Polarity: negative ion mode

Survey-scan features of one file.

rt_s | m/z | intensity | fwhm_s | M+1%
894 | 481.337 | 1.0e1 | 5 | -
895 | 153.867 | 8.1e0 | 3 | -
895 | 125.932 | 2.9e1 | 7 | -
895 | 308.750 | 2.1e1 | 5 | -
895 | 272.802 | 9.1e0 | 3 | -
896 | 137.893 | 7.5e0 | 4 | -
897 | 102.931 | 1.3e1 | 3 | -
898 | 168.839 | 1.6e1 | 6 | -
898 | 276.790 | 1.3e1 | 4 | -
898 | 118.923 | 1.4e1 | 5 | -
899 | 137.018 | 8.8e0 | 4 | -
899 | 120.905 | 8.9e0 | 7 | -
900 | 208.832 | 1.4e1 | 6 | -
900 | 805.618 | 9.1e0 | 4 | -
900 | 164.846 | 6.1e0 | 3 | -
901 | 136.893 | 4.0e1 | 29 | -
901 | 102.934 | 1.3e1 | 4 | -
901 | 299.775 | 1.1e1 | 6 | -
901 | 294.187 | 5.1e0 | 5 | -
902 | 265.155 | 7.1e0 | 5 | -
902 | 714.173 | 1.2e1 | 4 | -
903 | 915.452 | 8.1e0 | 4 | -
903 | 113.927 | 2.8e1 | 15 | -
903 | 114.938 | 2.3e1 | 13 | -
904 | 293.184 | 3.7e1 | 7 | -
904 | 485.284 | 3.0e1 | 11 | -
904 | 118.896 | 7.5e0 | 3 | -
904 | 374.717 | 1.1e1 | 7 | -
905 | 174.865 | 3.7e1 | 10 | -
905 | 172.835 | 1.3e1 | 6 | -
905 | 164.838 | 6.1e0 | 4 | -
906 | 168.836 | 1.2e1 | 3 | -
906 | 189.860 | 9.1e0 | 3 | -
906 | 123.903 | 1.3e1 | 7 | -
907 | 118.900 | 1.4e1 | 9 | -
907 | 619.264 | 1.7e1 | 6 | -
907 | 407.268 | 1.5e1 | 6 | -
908 | 433.336 | 1.9e1 | 4 | -
908 | 705.450 | 1.8e1 | 4 | -
908 | 162.839 | 7.5e0 | 5 | -
910 | 183.861 | 1.8e1 | 5 | -
910 | 263.169 | 1.2e1 | 5 | -
910 | 114.935 | 3.8e1 | 10 | -
911 | 274.790 | 2.8e1 | 7 | -
911 | 705.461 | 1.7e1 | 6 | -
911 | 210.818 | 1.5e1 | 3 | -
912 | 234.819 | 2.0e1 | 3 | -
912 | 397.250 | 1.0e1 | 5 | -
912 | 1077.301 | 6.6e0 | 4 | -
912 | 481.338 | 9.1e0 | 6 | -
913 | 272.795 | 2.2e1 | 6 | -
913 | 123.904 | 1.3e1 | 8 | -
913 | 292.748 | 5.8e0 | 3 | -
914 | 217.855 | 1.8e1 | 9 | -
914 | 392.689 | 1.3e1 | 2 | -
914 | 202.854 | 7.2e0 | 6 | -
914 | 185.861 | 7.1e0 | 4 | -
915 | 311.172 | 1.1e1 | 5 | -
915 | 837.490 | 1.5e1 | 8 | -
916 | 113.926 | 3.2e1 | 6 | -
916 | 485.287 | 3.2e1 | 3 | -
916 | 201.854 | 2.8e1 | 6 | -
916 | 102.936 | 2.4e1 | 11 | -
916 | 135.897 | 1.6e1 | 7 | -
916 | 339.203 | 1.5e1 | 4 | -
916 | 197.854 | 1.1e1 | 4 | -
916 | 926.231 | 1.0e1 | 4 | -
917 | 699.510 | 1.0e1 | 5 | -
918 | 343.711 | 8.1e0 | 4 | -
918 | 174.866 | 2.8e1 | 7 | -
919 | 293.183 | 4.1e1 | 18 | -
920 | 406.273 | 3.3e1 | 12 | -
920 | 457.322 | 2.8e1 | 6 | -
921 | 376.718 | 1.1e1 | 4 | -
921 | 184.865 | 2.1e1 | 4 | -
921 | 710.509 | 1.1e1 | 4 | -
921 | 465.351 | 1.1e1 | 7 | -
922 | 591.267 | 3.2e1 | 6 | -
922 | 112.986 | 3.2e1 | 27 | -
922 | 126.933 | 1.3e1 | 7 | -
923 | 837.490 | 2.3e1 | 3 | -
923 | 310.751 | 1.7e1 | 7 | -
923 | 714.159 | 1.3e1 | 4 | -
923 | 925.229 | 2.2e1 | 3 | -
923 | 208.831 | 1.9e1 | 4 | -
924 | 308.754 | 2.2e1 | 5 | -
924 | 176.859 | 1.4e1 | 3 | -
924 | 739.200 | 7.1e0 | 4 | -
924 | 274.791 | 3.3e1 | 14 | -
925 | 174.870 | 2.6e1 | 4 | -
925 | 457.324 | 1.9e1 | 3 | -
925 | 421.231 | 1.7e1 | 5 | -
925 | 492.110 | 1.1e1 | 3 | -
926 | 374.720 | 1.8e1 | 9 | -
926 | 713.181 | 2.5e1 | 3 | -
927 | 741.465 | 1.1e1 | 4 | -
927 | 114.935 | 4.2e1 | 29 | -
927 | 341.718 | 1.2e1 | 5 | -
927 | 267.794 | 1.0e1 | 5 | -
928 | 197.853 | 1.6e1 | 3 | -
928 | 626.566 | 6.9e0 | 3 | -
928 | 273.795 | 1.3e1 | 7 | -
928 | 190.859 | 1.1e1 | 5 | -
930 | 112.987 | 3.8e1 | 12 | -
930 | 201.857 | 2.9e1 | 9 | -
930 | 292.770 | 1.7e1 | 2 | -
931 | 169.882 | 1.0e1 | 3 | -
932 | 118.927 | 3.0e1 | 15 | -
932 | 208.828 | 2.3e1 | 6 | -
932 | 395.265 | 1.3e1 | 5 | -
933 | 707.485 | 2.9e1 | 11 | -
933 | 183.860 | 1.1e1 | 3 | -
934 | 343.724 | 9.1e0 | 5 | -
934 | 102.937 | 1.9e1 | 9 | -
935 | 293.177 | 3.4e1 | 5 | -
935 | 234.823 | 3.0e1 | 4 | -
935 | 169.874 | 1.3e1 | 8 | -
935 | 383.726 | 8.1e0 | 6 | -
936 | 805.632 | 2.6e1 | 3 | -
936 | 113.928 | 3.3e1 | 6 | -
937 | 406.276 | 3.1e1 | 6 | -
937 | 202.865 | 1.3e1 | 4 | -
937 | 837.488 | 2.4e1 | 4 | -
937 | 387.713 | 1.2e1 | 6 | -
938 | 381.280 | 3.3e1 | 4 | -
938 | 174.869 | 2.4e1 | 5 | -
938 | 681.455 | 1.4e1 | 5 | -
938 | 492.115 | 1.2e1 | 4 | -
938 | 713.183 | 3.0e1 | 14 | -
938 | 123.907 | 1.2e1 | 8 | -
938 | 126.928 | 1.1e1 | 6 | -
939 | 172.869 | 1.5e1 | 4 | -
939 | 697.490 | 1.3e1 | 4 | -
939 | 274.795 | 3.1e1 | 3 | -
939 | 308.759 | 2.0e1 | 5 | -
940 | 376.717 | 1.7e1 | 4 | -
940 | 637.161 | 1.6e1 | 6 | -
940 | 599.369 | 1.2e1 | 6 | -
940 | 683.470 | 9.8e0 | 4 | -
940 | 785.497 | 5.1e0 | 4 | -
940 | 210.824 | 2.1e1 | 7 | -
940 | 217.859 | 2.1e1 | 6 | -
940 | 708.479 | 1.5e1 | 8 | -
940 | 132.925 | 9.1e0 | 4 | -
941 | 283.775 | 1.8e1 | 6 | -
941 | 926.236 | 1.8e1 | 4 | -
943 | 208.832 | 2.5e1 | 3 | -
943 | 283.782 | 1.3e1 | 5 | -
943 | 819.390 | 6.1e0 | 5 | -
943 | 339.206 | 1.6e1 | 4 | -
944 | 201.859 | 3.3e1 | 11 | -
944 | 135.895 | 1.2e1 | 8 | -
944 | 197.850 | 1.8e1 | 2 | -
944 | 494.104 | 1.5e1 | 8 | -
944 | 145.925 | 1.0e1 | 4 | -
944 | 451.345 | 9.1e0 | 4 | -
945 | 102.933 | 2.0e1 | 3 | -
945 | 274.791 | 2.8e1 | 6 | -
946 | 959.603 | 2.5e1 | 10 | -
947 | 713.196 | 2.1e1 | 5 | -
947 | 144.924 | 4.2e1 | 32 | -
947 | 806.627 | 1.7e1 | 4 | -
947 | 599.382 | 1.5e1 | 4 | -
948 | 201.855 | 3.5e1 | 9 | -
948 | 263.169 | 2.5e1 | 3 | -
948 | 299.265 | 1.3e1 | 5 | -
948 | 446.163 | 1.6e1 | 4 | -
948 | 299.770 | 1.5e1 | 7 | -
949 | 357.166 | 2.5e1 | 3 | -
949 | 805.611 | 2.5e1 | 4 | -
949 | 494.113 | 1.6e1 | 4 | -
950 | 613.398 | 2.8e1 | 4 | -
950 | 184.861 | 2.7e1 | 5 | -
950 | 310.747 | 9.1e0 | 7 | -
950 | 299.254 | 8.2e0 | 4 | -
951 | 216.854 | 4.2e1 | 7 | -
951 | 705.465 | 1.8e1 | 8 | -
951 | 429.092 | 1.6e1 | 4 | -
951 | 407.265 | 1.3e1 | 6 | -
951 | 805.224 | 1.0e1 | 5 | -
951 | 144.926 | 4.3e1 | 5 | -
951 | 118.928 | 2.6e1 | 6 | -
951 | 218.829 | 2.3e1 | 6 | -
952 | 406.273 | 3.5e1 | 9 | -
953 | 926.224 | 1.7e1 | 15 | -
953 | 341.727 | 1.3e1 | 6 | -
954 | 707.478 | 2.0e1 | 4 | -
954 | 685.497 | 1.6e1 | 4 | -
954 | 185.863 | 1.0e1 | 4 | -
954 | 172.866 | 1.3e1 | 5 | -
954 | 202.864 | 1.3e1 | 6 | -
954 | 145.930 | 1.0e1 | 6 | -
954 | 162.843 | 1.0e1 | 4 | -
955 | 925.238 | 2.4e1 | 3 | -
955 | 102.951 | 1.4e1 | 10 | -
955 | 287.774 | 8.1e0 | 4 | -
956 | 837.474 | 1.9e1 | 5 | 74
956 | 437.337 | 1.4e1 | 4 | -
956 | 184.866 | 3.4e1 | 4 | -
957 | 236.820 | 1.5e1 | 5 | -
957 | 326.196 | 8.1e0 | 4 | -
957 | 234.825 | 3.3e1 | 6 | -
957 | 222.844 | 1.3e1 | 12 | -
958 | 306.758 | 1.7e1 | 4 | -
958 | 454.360 | 1.6e1 | 3 | -
958 | 723.551 | 8.1e0 | 4 | -
958 | 274.788 | 1.6e1 | 2 | -
958 | 118.930 | 1.6e1 | 7 | -
958 | 1002.278 | 7.4e0 | 4 | -
959 | 355.167 | 1.2e1 | 4 | -
959 | 141.927 | 7.8e0 | 5 | -
959 | 499.363 | 2.4e1 | 5 | -
960 | 174.867 | 2.2e1 | 7 | -
960 | 216.859 | 3.4e1 | 6 | -
960 | 421.244 | 7.4e0 | 2 | -
961 | 184.870 | 2.8e1 | 3 | -
961 | 102.933 | 1.7e1 | 9 | -
961 | 453.341 | 1.5e1 | 4 | -
961 | 183.859 | 1.3e1 | 5 | -
961 | 500.364 | 6.1e0 | 5 | -
961 | 118.900 | 1.4e1 | 5 | -
961 | 220.828 | 9.1e0 | 6 | -
961 | 132.920 | 7.5e0 | 5 | -
961 | 482.336 | 6.1e0 | 4 | -
962 | 201.859 | 3.9e1 | 7 | -
962 | 409.276 | 3.0e1 | 4 | -
962 | 713.179 | 2.8e1 | 4 | -
962 | 198.860 | 2.1e1 | 5 | -
962 | 208.826 | 1.7e1 | 5 | -
962 | 902.663 | 1.1e1 | 5 | -
963 | 684.552 | 3.0e1 | 5 | -
964 | 197.813 | 2.6e1 | 5 | -
964 | 521.328 | 1.8e1 | 5 | -
965 | 272.791 | 2.2e1 | 5 | -
965 | 837.505 | 1.5e1 | 5 | -
965 | 197.852 | 1.3e1 | 3 | -
965 | 713.201 | 2.4e1 | 6 | -
966 | 135.895 | 9.1e0 | 4 | -
966 | 132.904 | 6.3e0 | 6 | -
967 | 656.507 | 2.8e1 | 5 | -
967 | 184.867 | 2.5e1 | 4 | -
967 | 707.465 | 1.9e1 | 2 | -
967 | 185.868 | 1.2e1 | 6 | -
967 | 192.829 | 8.6e0 | 4 | -
967 | 485.283 | 2.4e1 | 2 | -
967 | 195.813 | 1.8e1 | 5 | -
968 | 201.862 | 4.2e1 | 2 | -
968 | 406.270 | 3.4e1 | 13 | -
968 | 274.794 | 1.4e1 | 5 | -
968 | 355.167 | 1.3e1 | 4 | -
968 | 299.786 | 1.3e1 | 6 | -
968 | 136.894 | 4.3e1 | 58 | -
968 | 174.868 | 1.2e1 | 6 | -
969 | 293.179 | 3.9e1 | 6 | -
969 | 216.854 | 3.2e1 | 9 | -
969 | 197.807 | 2.9e1 | 11 | -
969 | 395.274 | 1.3e1 | 4 | -
969 | 145.927 | 1.1e1 | 4 | -
969 | 723.576 | 8.1e0 | 4 | -
969 | 687.535 | 7.1e0 | 3 | -
970 | 132.922 | 9.1e0 | 5 | -
970 | 265.162 | 8.9e0 | 4 | -
971 | 407.273 | 2.0e1 | 7 | -
971 | 686.499 | 1.3e1 | 7 | -
971 | 102.936 | 2.1e1 | 8 | -
971 | 409.270 | 1.2e1 | 3 | -
971 | 306.760 | 1.2e1 | 8 | -
971 | 487.389 | 6.1e0 | 4 | -
972 | 216.858 | 2.5e1 | 7 | -
972 | 236.825 | 1.5e1 | 5 | -
972 | 199.801 | 1.7e1 | 3 | -
972 | 433.328 | 1.6e1 | 5 | -
972 | 135.899 | 1.4e1 | 7 | -
972 | 316.778 | 5.9e0 | 3 | -
973 | 481.343 | 4.4e1 | 5 | -
973 | 465.343 | 2.2e1 | 3 | -
973 | 162.840 | 2.2e1 | 9 | -
973 | 183.856 | 1.0e1 | 4 | -
973 | 523.346 | 9.8e0 | 3 | -
974 | 125.929 | 3.7e1 | 19 | -
974 | 806.627 | 2.0e1 | 3 | -
974 | 164.846 | 9.1e0 | 6 | -
974 | 325.185 | 2.8e1 | 10 | -
974 | 235.824 | 1.1e1 | 4 | -
975 | 153.871 | 8.1e0 | 9 | -
976 | 136.897 | 3.8e1 | 6 | -
976 | 184.865 | 2.8e1 | 12 | -
976 | 925.236 | 2.4e1 | 4 | -
976 | 902.699 | 2.1e1 | 8 | -
976 | 225.804 | 1.0e1 | 3 | -
976 | 190.853 | 8.1e0 | 4 | -
977 | 406.283 | 3.1e1 | 4 | -
977 | 118.902 | 1.4e1 | 6 | -
977 | 773.463 | 1.3e1 | 4 | -
978 | 731.398 | 1.3e1 | 3 | -
978 | 763.607 | 1.2e1 | 5 | -
978 | 201.857 | 3.9e1 | 5 | -
978 | 118.926 | 2.1e1 | 6 | -
978 | 707.490 | 1.7e1 | 5 | -
978 | 760.610 | 1.3e1 | 4 | -
978 | 1002.299 | 5.7e0 | 3 | -
979 | 713.180 | 2.8e1 | 3 | -
979 | 723.603 | 9.5e0 | 4 | -
980 | 807.641 | 1.4e1 | 5 | -
980 | 652.257 | 7.1e0 | 4 | -
980 | 132.929 | 6.1e0 | 5 | -
980 | 452.330 | 4.1e0 | 5 | -
980 | 605.293 | 3.6e1 | 6 | -
980 | 451.336 | 1.8e1 | 6 | -
980 | 654.259 | 1.2e1 | 4 | -
981 | 102.950 | 1.2e1 | 3 | -
981 | 711.513 | 1.2e1 | 3 | -
981 | 653.268 | 3.1e1 | 3 | -
981 | 135.898 | 1.4e1 | 5 | -
982 | 197.814 | 3.5e1 | 6 | -
982 | 457.318 | 1.0e1 | 4 | -
982 | 395.261 | 1.0e1 | 8 | -
982 | 160.840 | 3.0e1 | 5 | -
982 | 162.839 | 2.3e1 | 7 | -
982 | 1001.299 | 1.0e1 | 4 | -
983 | 805.629 | 4.2e1 | 17 | 59
983 | 160.845 | 2.4e1 | 10 | -
983 | 492.130 | 1.0e1 | 4 | -
983 | 184.869 | 2.7e1 | 11 | -
983 | 236.818 | 1.7e1 | 4 | -
983 | 197.859 | 1.2e1 | 5 | -
983 | 272.786 | 8.1e0 | 7 | -
984 | 201.862 | 3.6e1 | 12 | -
984 | 339.198 | 1.5e1 | 6 | -
984 | 482.360 | 1.3e1 | 4 | -
984 | 903.694 | 1.2e1 | 5 | -
984 | 178.838 | 1.0e1 | 6 | -
985 | 234.821 | 4.0e1 | 21 | -
985 | 713.181 | 3.2e1 | 6 | -
985 | 845.632 | 1.3e1 | 2 | -
985 | 706.493 | 1.2e1 | 4 | -
985 | 201.858 | 3.6e1 | 20 | -
985 | 819.600 | 6.1e0 | 3 | -
986 | 425.376 | 1.8e1 | 6 | -
986 | 707.480 | 1.3e1 | 4 | -
986 | 709.563 | 1.2e1 | 3 | -
986 | 645.527 | 9.1e0 | 6 | -
986 | 218.829 | 2.4e1 | 8 | -
986 | 467.323 | 2.2e1 | 4 | 45
986 | 686.488 | 1.0e1 | 7 | -
987 | 195.814 | 2.5e1 | 6 | -
987 | 681.537 | 2.0e1 | 5 | -
988 | 215.852 | 5.1e0 | 4 | -
988 | 485.290 | 2.7e1 | 10 | -
988 | 697.509 | 1.2e1 | 3 | -
988 | 698.510 | 9.1e0 | 5 | -
989 | 467.333 | 2.5e1 | 5 | -
989 | 118.928 | 2.2e1 | 5 | -
989 | 695.572 | 1.0e1 | 5 | -
989 | 926.243 | 1.6e1 | 4 | -
989 | 183.856 | 1.2e1 | 8 | -
989 | 468.316 | 8.1e0 | 4 | -
989 | 692.554 | 7.5e0 | 6 | -
989 | 153.869 | 7.1e0 | 6 | -
990 | 197.811 | 3.7e1 | 10 | -
990 | 406.278 | 3.1e1 | 5 | -
990 | 713.196 | 3.0e1 | 9 | -
990 | 162.843 | 2.3e1 | 9 | -
990 | 709.581 | 1.4e1 | 3 | -
990 | 712.503 | 1.4e1 | 10 | -
990 | 611.419 | 1.3e1 | 4 | -
991 | 182.988 | 1.3e1 | 7 | -
991 | 132.928 | 5.1e0 | 5 | -
991 | 120.999 | 3.3e1 | 6 | -
991 | 263.164 | 2.9e1 | 7 | -
991 | 524.348 | 2.9e1 | 5 | -
991 | 1001.261 | 1.2e1 | 4 | -
991 | 845.621 | 9.1e0 | 6 | -
991 | 696.580 | 7.4e0 | 4 | -
992 | 236.822 | 1.5e1 | 10 | -
992 | 791.226 | 7.1e0 | 4 | -
992 | 101.932 | 3.7e1 | 14 | -
992 | 125.928 | 2.3e1 | 9 | -
993 | 120.996 | 3.4e1 | 5 | -
993 | 325.187 | 2.1e1 | 8 | -
993 | 485.290 | 2.7e1 | 5 | -
993 | 779.464 | 1.7e1 | 4 | -
993 | 178.840 | 1.0e1 | 5 | -
994 | 132.920 | 8.3e0 | 5 | -
995 | 160.843 | 2.4e1 | 9 | -
995 | 681.521 | 2.5e1 | 7 | -
996 | 573.432 | 2.8e1 | 8 | -
996 | 926.238 | 1.6e1 | 3 | -
996 | 222.840 | 1.3e1 | 6 | -
996 | 903.689 | 1.3e1 | 10 | -
996 | 218.827 | 2.9e1 | 16 | -
997 | 807.625 | 2.6e1 | 4 | -
997 | 698.514 | 1.1e1 | 4 | -
997 | 901.683 | 3.5e1 | 6 | -
997 | 613.471 | 1.5e1 | 5 | -
999 | 714.485 | 2.6e1 | 7 | -
999 | 132.994 | 8.1e0 | 3 | -
1000 | 925.228 | 3.2e1 | 6 | -
1000 | 114.937 | 9.5e0 | 3 | -
1001 | 118.900 | 1.7e1 | 4 | -
